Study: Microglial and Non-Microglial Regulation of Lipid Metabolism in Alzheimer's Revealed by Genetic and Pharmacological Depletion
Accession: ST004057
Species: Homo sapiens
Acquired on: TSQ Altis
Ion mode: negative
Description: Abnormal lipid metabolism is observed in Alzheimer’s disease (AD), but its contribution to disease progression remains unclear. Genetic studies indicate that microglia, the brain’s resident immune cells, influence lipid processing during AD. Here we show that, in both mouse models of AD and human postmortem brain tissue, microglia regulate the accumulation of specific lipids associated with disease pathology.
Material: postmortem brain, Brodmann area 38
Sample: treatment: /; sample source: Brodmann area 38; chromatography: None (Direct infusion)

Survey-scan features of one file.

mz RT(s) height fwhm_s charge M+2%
896.3 18 5.8e4 12 - -
917.8 18 5.2e4 26 - -
967.9 18 5.0e4 13 - -
913.6 18 4.9e4 15 - -
607.6 18 4.7e4 7 - -
921.8 18 4.5e4 8 - -
982.4 18 4.2e4 14 - -
961.1 18 3.7e4 8 - -
948.9 18 3.5e4 15 - -
697.6 19 8.1e4 8 - -
712.8 19 7.9e4 21 - -
659.0 19 7.7e4 7 - -
646.9 19 7.5e4 21 - -
854.6 19 7.5e4 21 1 -
692.7 19 7.4e4 7 - -
895.8 19 6.2e4 12 - -
938.5 19 6.1e4 10 - -
681.6 19 6.1e4 18 - -
734.9 19 6.1e4 16 - -
703.5 19 5.9e4 7 - -
927.0 19 5.7e4 14 - -
735.9 19 5.5e4 7 - -
876.2 19 5.4e4 13 - -
702.4 19 5.2e4 11 - -
924.6 19 5.0e4 12 - -
988.3 19 4.6e4 15 1 -
971.8 19 4.5e4 11 - -
941.1 19 3.4e4 10 - -
999.3 19 3.2e4 11 - -
684.7 20 1.0e5 11 - -
821.4 20 9.7e4 11 - -
770.9 20 7.9e4 11 - -
660.3 20 7.6e4 17 - -
625.8 20 7.0e4 22 - -
725.6 20 7.0e4 4 - -
672.9 20 6.3e4 10 - -
607.9 20 6.0e4 26 - -
672.0 20 5.9e4 6 - -
975.6 20 5.9e4 26 1 -
629.1 20 5.7e4 6 - -
992.6 20 4.8e4 6 - -
989.9 20 4.0e4 10 - -
650.2 21 9.8e4 9 1 -
720.7 21 9.7e4 8 - -
613.8 21 8.0e4 22 - -
673.8 21 8.0e4 20 - -
830.6 21 7.5e4 24 - -
632.7 21 7.3e4 10 - -
656.7 21 7.1e4 15 - -
707.4 21 6.9e4 10 - -
617.8 21 6.6e4 14 - -
925.6 21 6.2e4 5 - -
957.7 21 5.7e4 4 - -
755.4 21 5.6e4 13 - -
960.2 21 5.5e4 4 - -
879.0 21 5.3e4 11 - -
954.5 21 4.9e4 6 - -
979.6 21 4.3e4 12 1 -
869.2 21 4.1e4 6 - -
966.1 21 3.9e4 16 - -
963.2 21 3.8e4 10 - -
715.7 22 9.0e4 20 1 -
842.5 22 8.3e4 6 - -
604.8 22 8.1e4 17 - -
736.5 22 7.8e4 14 - -
642.5 22 7.5e4 13 - -
680.8 22 7.2e4 21 - -
606.2 22 7.1e4 11 - -
666.4 22 6.3e4 14 - -
890.9 22 6.0e4 11 - -
662.6 22 5.8e4 10 - -
733.3 22 5.7e4 15 - -
986.8 22 5.2e4 15 1 -
787.9 22 5.1e4 15 - -
623.9 22 5.0e4 15 - -
870.8 22 4.9e4 13 - -
981.5 22 4.9e4 10 - -
870.1 22 4.5e4 4 - -
951.8 22 4.5e4 8 - -
676.3 22 4.5e4 7 - -
933.5 22 4.3e4 9 - -
949.6 22 3.6e4 14 1 -
965.2 22 3.4e4 10 - -
711.4 22 1.0e5 14 - -
682.6 22 9.4e4 14 - -
612.8 22 8.6e4 14 - -
715.2 22 8.0e4 18 - -
641.6 22 8.0e4 10 - -
804.2 22 7.9e4 6 - -
635.5 22 7.5e4 18 - -
606.9 22 7.5e4 14 - -
698.4 22 7.5e4 15 - -
656.1 22 7.4e4 20 - -
608.8 22 7.3e4 13 1 -
813.4 22 7.1e4 18 - -
741.2 22 7.0e4 7 - -
654.1 22 6.7e4 14 - -
941.6 22 6.7e4 12 - -
926.6 22 6.4e4 6 1 -
852.1 22 6.2e4 11 - -
